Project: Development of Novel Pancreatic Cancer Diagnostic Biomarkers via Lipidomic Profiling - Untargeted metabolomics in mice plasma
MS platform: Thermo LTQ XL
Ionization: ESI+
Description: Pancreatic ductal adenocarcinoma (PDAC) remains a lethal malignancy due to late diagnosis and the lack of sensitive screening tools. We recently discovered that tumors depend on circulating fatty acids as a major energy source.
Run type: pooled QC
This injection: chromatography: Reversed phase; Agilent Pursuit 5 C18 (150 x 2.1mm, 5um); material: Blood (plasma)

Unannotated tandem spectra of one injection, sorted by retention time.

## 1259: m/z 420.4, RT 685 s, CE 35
small (≤ 5 %): 329.4, 402.4, 403.5
medium (5–20 %): 321.2, 333.4, 347.3, 353.0, 359.3, 361.4, 363.4, 373.3, 375.4, 377.2, 387.4, 388.4, 401.4
large (> 20 %): 286.3, 389.4

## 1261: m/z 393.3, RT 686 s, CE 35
medium (5–20 %): 167.8, 258.4, 260.9, 261.8, 325.3, 332.4, 333.3, 334.3, 351.4, 376.4
large (> 20 %): 148.9, 149.9, 166.9, 279.1, 280.1, 281.2, 361.3, 375.4

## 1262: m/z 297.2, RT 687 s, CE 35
small (≤ 5 %): 228.0
medium (5–20 %): 108.8, 133.0, 191.0, 195.0, 223.0, 227.2, 229.0, 237.2, 238.3, 247.2, 251.2, 255.1, 278.2, 280.2
large (> 20 %): 261.2, 265.2, 279.2

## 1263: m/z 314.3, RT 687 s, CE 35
medium (5–20 %): 109.0, 149.0, 205.1, 206.1, 245.1, 247.0, 253.1, 254.2, 255.2, 257.2, 282.3, 283.2, 295.3, 299.1
large (> 20 %): 271.0, 281.2, 296.3, 297.2

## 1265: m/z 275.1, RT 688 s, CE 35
small (≤ 5 %): 203.1
medium (5–20 %): 107.0, 122.8, 135.0, 163.1, 214.2, 215.1, 216.3, 231.1, 233.1, 244.1, 246.0
large (> 20 %): 191.0, 206.8, 217.1, 243.1, 256.2, 257.2

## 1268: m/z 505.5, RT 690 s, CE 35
small (≤ 5 %): 253.2, 286.4, 310.4, 337.5, 366.4, 394.4, 437.2, 445.3, 447.5, 473.6, 486.6, 487.5, 488.5
medium (5–20 %): 309.4, 365.3, 393.4
large (> 20 %): 449.5, 450.5

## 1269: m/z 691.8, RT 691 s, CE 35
small (≤ 5 %): 284.2, 464.6, 672.9
medium (5–20 %): 301.2, 436.6, 492.6, 495.6, 520.7, 523.8, 659.8, 674.8
large (> 20 %): 413.4, 438.6, 439.6, 466.7, 467.6, 494.6, 522.6

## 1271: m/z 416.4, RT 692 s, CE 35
medium (5–20 %): 120.0, 190.0, 204.0, 232.2, 260.2, 262.4, 276.4, 290.3, 330.3, 397.4, 416.6
large (> 20 %): 246.2, 274.3, 302.3, 303.1, 312.3, 385.4, 399.2

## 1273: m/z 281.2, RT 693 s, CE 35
medium (5–20 %): 151.0, 193.1, 207.0, 221.1, 223.2, 224.4, 237.2, 239.0, 245.3, 248.4, 262.3
large (> 20 %): 149.0, 150.0, 204.8, 205.9, 225.2, 249.2, 263.2

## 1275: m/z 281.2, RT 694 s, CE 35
medium (5–20 %): 150.9, 168.0, 179.1, 206.9, 221.1, 223.1, 224.1, 235.1, 239.1, 245.3, 249.1, 262.3
large (> 20 %): 148.9, 149.9, 204.9, 205.9, 225.2, 263.2

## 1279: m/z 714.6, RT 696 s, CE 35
medium (5–20 %): 466.5, 491.7
large (> 20 %): 369.4, 429.3, 430.6, 431.5, 447.6, 461.5, 462.8, 475.6, 489.7, 490.7, 653.8, 655.5, 681.7, 683.6, 695.6, 697.7

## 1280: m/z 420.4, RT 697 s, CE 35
small (≤ 5 %): 146.9, 347.2, 373.3, 402.4, 403.4
medium (5–20 %): 321.1, 333.3, 353.0, 359.2, 361.3, 363.3, 375.2, 377.4, 387.3, 388.4, 389.4, 401.4
large (> 20 %): 286.3

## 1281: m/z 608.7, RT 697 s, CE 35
small (≤ 5 %): 256.3, 271.4, 283.3, 285.4, 522.8, 539.8, 552.7, 564.8, 589.6, 590.6
medium (5–20 %): 268.3, 270.3, 284.3, 296.3, 521.7, 538.7
large (> 20 %): 282.3, 520.7

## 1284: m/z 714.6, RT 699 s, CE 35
large (> 20 %): 369.5, 431.5, 432.5, 461.6, 462.6, 475.6, 476.6, 489.6, 490.7, 653.7, 654.4, 655.6, 681.7, 683.0, 683.7, 695.8, 696.7, 697.7

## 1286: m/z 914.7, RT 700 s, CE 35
small (≤ 5 %): 321.3, 629.7, 635.6, 895.9
medium (5–20 %): 617.7, 659.8
large (> 20 %): 615.6, 616.6, 657.7, 658.7

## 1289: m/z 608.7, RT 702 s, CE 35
small (≤ 5 %): 242.2, 256.3, 283.3, 285.3, 522.7, 539.7, 552.6, 564.8, 589.6, 590.7
medium (5–20 %): 268.4, 270.4, 284.3, 296.3, 521.7, 538.7
large (> 20 %): 282.3, 520.7

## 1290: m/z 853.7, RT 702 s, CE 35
small (≤ 5 %): 740.0, 794.7
medium (5–20 %): 550.5, 576.6, 578.5, 626.7, 784.7, 793.6
large (> 20 %): 549.6, 571.6, 572.6, 575.6, 577.6, 597.6, 598.6, 599.6, 600.6, 625.6

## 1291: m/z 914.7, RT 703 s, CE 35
small (≤ 5 %): 321.3, 613.9, 629.7, 635.7, 896.1
medium (5–20 %): 617.7, 659.6
large (> 20 %): 615.7, 616.7, 657.6, 658.7

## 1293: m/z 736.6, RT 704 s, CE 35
medium (5–20 %): 286.4, 496.7, 510.7, 511.7, 667.1, 718.9
large (> 20 %): 367.3, 457.5, 479.6, 492.8, 493.8, 506.6, 520.9, 538.7, 539.8, 668.0, 717.0, 717.8

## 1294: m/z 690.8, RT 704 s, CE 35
small (≤ 5 %): 464.8, 492.7, 657.7
medium (5–20 %): 284.3, 285.3, 436.7, 467.7, 495.8, 520.7, 523.7, 659.8, 671.6, 672.7
large (> 20 %): 438.6, 439.7, 466.6, 494.7, 522.7

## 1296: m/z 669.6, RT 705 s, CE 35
small (≤ 5 %): 286.4, 386.1, 388.5, 403.4, 416.4, 611.5, 650.7
medium (5–20 %): 298.2, 302.3, 326.3, 369.5, 387.4, 402.4, 430.5
large (> 20 %): 301.2, 401.4, 415.4, 429.5

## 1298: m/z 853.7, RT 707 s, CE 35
small (≤ 5 %): 603.7, 626.6, 794.7
medium (5–20 %): 550.7, 576.6, 578.7, 600.7, 625.6, 792.7, 793.7
large (> 20 %): 549.5, 571.5, 572.6, 575.6, 577.6, 597.6, 598.6, 599.6

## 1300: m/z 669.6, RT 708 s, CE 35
small (≤ 5 %): 284.4, 286.3, 303.2, 369.4, 388.5, 403.4, 416.5
medium (5–20 %): 298.3, 302.2, 326.4, 386.7, 387.5, 402.4, 415.4, 430.4
large (> 20 %): 301.2, 401.3, 429.4

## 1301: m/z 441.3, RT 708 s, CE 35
small (≤ 5 %): 230.2, 278.6, 341.5, 348.4, 372.2, 380.7, 381.6, 408.6, 409.3, 422.5, 424.5
medium (5–20 %): 315.3, 340.4, 350.5, 373.1, 423.4
large (> 20 %): 338.3, 339.3

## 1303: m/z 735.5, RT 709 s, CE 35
medium (5–20 %): 478.8, 496.8, 506.8, 520.8, 539.7, 666.7, 717.9, 719.0
large (> 20 %): 367.2, 480.7, 481.7, 492.7, 494.7, 495.7, 508.7, 509.8, 538.7, 716.8

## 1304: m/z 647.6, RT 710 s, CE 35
medium (5–20 %): 264.3, 329.2, 360.9, 383.3, 441.3, 496.8, 511.0, 586.5, 604.6, 605.8, 614.8, 615.8
large (> 20 %): 323.3, 495.0, 495.7, 628.8, 629.8, 630.8

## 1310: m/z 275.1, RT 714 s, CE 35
small (≤ 5 %): 161.1, 184.9, 232.2
medium (5–20 %): 106.9, 122.9, 134.9, 149.0, 190.9, 215.0, 233.1, 239.1, 244.1
large (> 20 %): 206.9, 217.1, 231.2, 243.0, 256.1, 257.2

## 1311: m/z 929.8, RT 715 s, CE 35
small (≤ 5 %): 575.6, 598.6, 604.7, 651.6
medium (5–20 %): 339.4, 597.6, 603.6, 623.6, 626.6, 630.8, 649.6, 650.6, 674.7
large (> 20 %): 625.6, 629.7, 647.6, 648.6, 673.6

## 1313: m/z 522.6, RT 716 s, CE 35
medium (5–20 %): 271.3, 284.4, 299.4, 340.4, 436.6, 447.4, 453.0, 461.4, 463.4, 476.7, 479.6, 489.5, 491.5, 504.6, 505.4
large (> 20 %): 270.3, 298.3, 503.6

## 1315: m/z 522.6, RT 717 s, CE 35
small (≤ 5 %): 396.6
medium (5–20 %): 271.3, 284.4, 299.4, 312.5, 340.3, 436.6, 461.4, 462.6, 463.5, 465.4, 479.3, 489.5, 491.4, 504.6
large (> 20 %): 270.3, 298.3, 503.6

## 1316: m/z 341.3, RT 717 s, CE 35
small (≤ 5 %): 110.9, 205.0, 239.1, 253.1, 267.3, 285.3, 295.1, 305.0, 308.2, 324.6
medium (5–20 %): 273.1, 280.7, 281.4, 309.2, 322.4, 323.3
large (> 20 %): 283.3, 299.1

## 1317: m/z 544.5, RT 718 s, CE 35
small (≤ 5 %): 258.5, 287.3, 293.1, 406.9, 429.5, 475.1, 477.1, 483.3, 485.5, 499.4, 503.6, 511.4, 526.7, 527.6
medium (5–20 %): 185.0, 526.0
large (> 20 %): 259.3, 286.4

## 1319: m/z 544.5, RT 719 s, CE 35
small (≤ 5 %): 184.9, 203.1, 258.5, 293.3, 401.5, 473.3, 474.7, 475.7, 477.4, 483.6, 485.6, 503.5, 515.5, 525.6, 526.7, 527.6
large (> 20 %): 259.2, 286.4

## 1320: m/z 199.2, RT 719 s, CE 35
small (≤ 5 %): 95.0, 158.2
medium (5–20 %): 68.9, 96.9, 138.1, 139.0, 145.0, 153.1, 155.2, 156.0, 157.0, 180.0, 197.0
large (> 20 %): 111.0, 163.1, 167.0, 179.0, 181.1

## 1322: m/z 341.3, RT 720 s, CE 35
small (≤ 5 %): 221.9, 239.2, 284.3, 285.3, 294.3, 295.3, 304.4, 305.3
medium (5–20 %): 273.1, 282.6, 298.4, 308.5, 309.2, 322.3, 323.3
large (> 20 %): 281.2, 283.3, 299.1

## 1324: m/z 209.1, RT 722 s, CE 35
small (≤ 5 %): 117.9, 124.8, 133.0, 166.0, 176.9, 181.0, 190.4, 195.0
medium (5–20 %): 134.8, 167.0, 191.0
large (> 20 %): 116.8, 148.8

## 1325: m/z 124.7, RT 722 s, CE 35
small (≤ 5 %): 68.0
medium (5–20 %): 54.8, 68.8, 78.9, 82.0, 83.0, 94.9, 95.9, 105.8
large (> 20 %): 81.0, 92.9, 97.0, 106.9, 108.9

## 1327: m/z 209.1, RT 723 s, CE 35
small (≤ 5 %): 117.8, 124.7, 133.0, 166.2, 176.9, 181.1, 190.3, 194.9
medium (5–20 %): 134.8, 166.9, 191.0
large (> 20 %): 116.8, 148.8

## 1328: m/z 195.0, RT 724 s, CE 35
small (≤ 5 %): 88.9, 117.9, 133.0, 138.1, 148.9, 150.9, 158.9, 160.8, 166.0, 167.1, 176.5, 179.0, 194.9
medium (5–20 %): 152.8, 162.9, 177.2
large (> 20 %): 116.8, 134.7

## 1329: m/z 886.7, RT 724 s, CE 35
small (≤ 5 %): 305.3, 517.6, 739.0
medium (5–20 %): 336.2, 631.7
large (> 20 %): 335.2, 629.6, 630.6

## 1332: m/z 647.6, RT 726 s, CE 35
small (≤ 5 %): 441.4, 495.7, 509.7, 510.9, 511.7, 578.7, 579.4, 587.7, 614.7, 615.6, 618.6
medium (5–20 %): 323.2, 586.6, 628.7, 629.7, 630.7
large (> 20 %): 604.5, 605.6

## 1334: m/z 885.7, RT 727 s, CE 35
small (≤ 5 %): 517.4, 551.6, 739.1
medium (5–20 %): 336.3
large (> 20 %): 335.3, 629.6, 630.6

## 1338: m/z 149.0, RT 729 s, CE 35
small (≤ 5 %): 57.9, 58.9, 76.6, 88.8, 102.8, 131.9
medium (5–20 %): 62.8, 92.8, 105.0, 106.9, 117.0, 121.9, 130.1
large (> 20 %): 72.9, 80.8, 121.0, 131.0, 148.9

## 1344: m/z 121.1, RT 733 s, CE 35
small (≤ 5 %): 59.0, 62.7, 88.9, 93.0
medium (5–20 %): 102.3
large (> 20 %): 60.8, 78.8, 102.9

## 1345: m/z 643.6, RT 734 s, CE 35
small (≤ 5 %): 284.0, 286.4, 312.2, 401.3, 506.8, 611.6
medium (5–20 %): 377.4, 405.4, 509.7, 551.6
large (> 20 %): 508.7, 550.6

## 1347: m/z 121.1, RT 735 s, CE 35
small (≤ 5 %): 76.9, 93.0
large (> 20 %): 60.8, 78.8, 102.9

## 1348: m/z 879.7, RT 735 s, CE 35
small (≤ 5 %): 602.7, 621.5
medium (5–20 %): 576.7, 577.6, 599.6, 600.6, 601.6, 603.7, 604.7, 624.7, 626.7, 810.6, 811.7
large (> 20 %): 575.6, 597.6, 598.6, 623.6, 625.6

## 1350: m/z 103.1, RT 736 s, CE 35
small (≤ 5 %): 58.0, 74.0, 86.8
medium (5–20 %): 69.9, 70.9, 84.7, 86.1, 103.0
large (> 20 %): 58.9, 59.9, 60.9

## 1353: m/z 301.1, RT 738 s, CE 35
small (≤ 5 %): 189.0, 215.0, 233.0, 239.1, 240.3, 241.2, 254.6, 255.2, 260.1, 265.3, 269.2, 282.4, 283.2
medium (5–20 %): 170.9, 246.1
large (> 20 %): 245.1

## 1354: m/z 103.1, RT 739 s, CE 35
small (≤ 5 %): 55.2, 69.2, 102.8
medium (5–20 %): 58.0, 59.0, 69.9, 70.8, 74.0, 74.9, 83.8, 84.9, 85.9, 87.0
large (> 20 %): 59.9, 61.0

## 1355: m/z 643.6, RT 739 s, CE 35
small (≤ 5 %): 284.2, 312.1, 377.4, 506.7
medium (5–20 %): 405.4, 509.7, 551.7
large (> 20 %): 508.7, 550.7

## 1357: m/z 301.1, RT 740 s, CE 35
small (≤ 5 %): 188.7, 196.0, 197.1, 201.0, 233.0, 240.6, 241.2, 251.0, 255.2, 258.3, 259.1, 269.1, 284.2
medium (5–20 %): 171.0, 246.0, 282.5, 283.3
large (> 20 %): 245.1

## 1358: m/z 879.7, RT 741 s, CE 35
small (≤ 5 %): 604.7
medium (5–20 %): 576.6, 577.6, 578.7, 600.6, 601.7, 602.7, 603.6, 626.7, 810.7, 811.7
large (> 20 %): 575.6, 597.6, 598.6, 599.6, 623.7, 624.7, 625.6

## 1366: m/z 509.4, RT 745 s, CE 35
medium (5–20 %): 166.1, 256.3, 284.2, 401.3, 430.5, 441.3, 451.3, 464.5, 476.5, 477.5, 478.3, 490.6, 491.5, 492.7
large (> 20 %): 165.0, 231.0, 301.2, 429.4

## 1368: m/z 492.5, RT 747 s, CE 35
large (> 20 %): 240.2, 254.4, 268.4, 282.3, 349.3, 352.4, 405.3, 417.4, 431.3, 433.3, 435.4, 447.5, 449.4, 459.5, 460.4, 461.4, 473.5, 474.6

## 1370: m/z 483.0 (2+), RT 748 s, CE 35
small (≤ 5 %): 140.1, 226.3, 426.7, 437.6, 462.4, 465.6
medium (5–20 %): 413.7, 436.6, 464.6, 827.9
large (> 20 %): 825.9, 826.9

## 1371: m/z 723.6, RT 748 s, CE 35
small (≤ 5 %): 286.3, 351.5, 354.2, 419.6, 457.5, 484.6, 587.0, 654.6, 655.5, 691.7
medium (5–20 %): 352.3, 353.3, 437.7, 468.7, 664.5, 690.6
large (> 20 %): 705.6, 706.8

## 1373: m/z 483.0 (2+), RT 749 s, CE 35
small (≤ 5 %): 140.1, 226.3, 254.2, 413.5, 414.3, 426.4, 427.1, 462.4, 465.6
medium (5–20 %): 436.5, 437.7, 464.6, 828.0
large (> 20 %): 825.9, 827.0

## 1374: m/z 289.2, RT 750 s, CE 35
small (≤ 5 %): 106.9, 258.2, 272.3
medium (5–20 %): 88.0, 102.0, 201.0, 219.2, 220.0, 221.1, 225.0, 229.1, 231.1, 245.2, 247.1
large (> 20 %): 105.8, 257.1, 270.3, 271.2

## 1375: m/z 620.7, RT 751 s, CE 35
small (≤ 5 %): 238.3, 266.3, 551.6, 587.6, 601.7, 602.9
large (> 20 %): 256.2, 284.3

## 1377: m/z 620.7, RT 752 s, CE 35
small (≤ 5 %): 266.3, 587.6, 588.7, 601.6, 602.8
large (> 20 %): 256.2, 284.3

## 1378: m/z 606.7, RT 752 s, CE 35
small (≤ 5 %): 266.2, 338.4, 382.5, 410.5, 438.6, 587.7, 588.8
large (> 20 %): 284.3

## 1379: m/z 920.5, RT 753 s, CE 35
small (≤ 5 %): 617.7, 621.6, 642.7, 662.7, 850.8, 852.8
medium (5–20 %): 320.3, 321.2, 622.7, 635.9, 636.8, 641.7, 851.7
large (> 20 %): 319.2, 637.7, 638.6, 639.7, 640.7

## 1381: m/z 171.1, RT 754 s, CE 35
small (≤ 5 %): 71.9, 116.1, 124.1
medium (5–20 %): 68.9, 82.9, 94.9, 110.9, 128.9, 135.0, 137.9, 143.0, 154.1, 155.2, 155.9
large (> 20 %): 88.9, 125.0, 139.0, 152.8

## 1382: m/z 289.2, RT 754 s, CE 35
small (≤ 5 %): 220.1, 258.3
medium (5–20 %): 87.9, 102.0, 106.9, 219.1, 220.9, 225.1, 229.2, 243.2, 244.4, 245.3, 272.2
large (> 20 %): 105.9, 231.1, 257.1, 270.3, 271.2

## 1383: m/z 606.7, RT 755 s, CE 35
small (≤ 5 %): 266.2, 438.6, 588.8
large (> 20 %): 284.3

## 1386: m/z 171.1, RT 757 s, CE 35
medium (5–20 %): 56.9, 68.8, 82.9, 94.9, 96.8, 106.9, 110.9, 130.0, 135.1, 138.1, 143.0, 152.4, 154.0, 155.6
large (> 20 %): 88.9, 125.0, 139.0, 153.1

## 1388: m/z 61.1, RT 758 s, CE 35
large (> 20 %): 60.6

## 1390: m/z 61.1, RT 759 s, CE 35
large (> 20 %): 61.0

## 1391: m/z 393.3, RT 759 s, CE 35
medium (5–20 %): 168.0, 262.0, 279.2, 282.3, 305.3, 325.0, 333.2, 334.2, 350.3, 351.3, 375.3, 376.4
large (> 20 %): 148.9, 149.9, 166.9, 280.0, 281.1, 361.2

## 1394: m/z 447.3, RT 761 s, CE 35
small (≤ 5 %): 311.1, 373.3, 401.3, 403.5, 411.3
medium (5–20 %): 191.0, 321.2, 347.4, 361.2, 375.4, 379.0, 387.3, 389.4, 405.3, 430.3, 431.2
large (> 20 %): 415.4, 429.3

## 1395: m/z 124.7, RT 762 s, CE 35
small (≤ 5 %): 80.2, 82.9, 90.8
medium (5–20 %): 68.8, 81.0, 82.0, 92.8, 95.1, 108.0, 125.0
large (> 20 %): 79.0, 96.9, 105.9, 106.9, 108.8

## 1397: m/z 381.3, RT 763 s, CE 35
medium (5–20 %): 244.9, 251.2, 265.2, 293.3, 307.4, 320.5, 323.3, 338.3, 345.3, 348.3, 364.5
large (> 20 %): 312.9, 321.3, 335.3, 339.3, 349.3, 362.4, 363.4

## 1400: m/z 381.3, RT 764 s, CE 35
medium (5–20 %): 245.0, 293.0, 306.9, 308.3, 309.3, 311.7, 324.2, 338.3
large (> 20 %): 313.0, 321.3, 323.3, 335.2, 339.4, 345.3, 348.1, 349.3, 362.4, 363.4
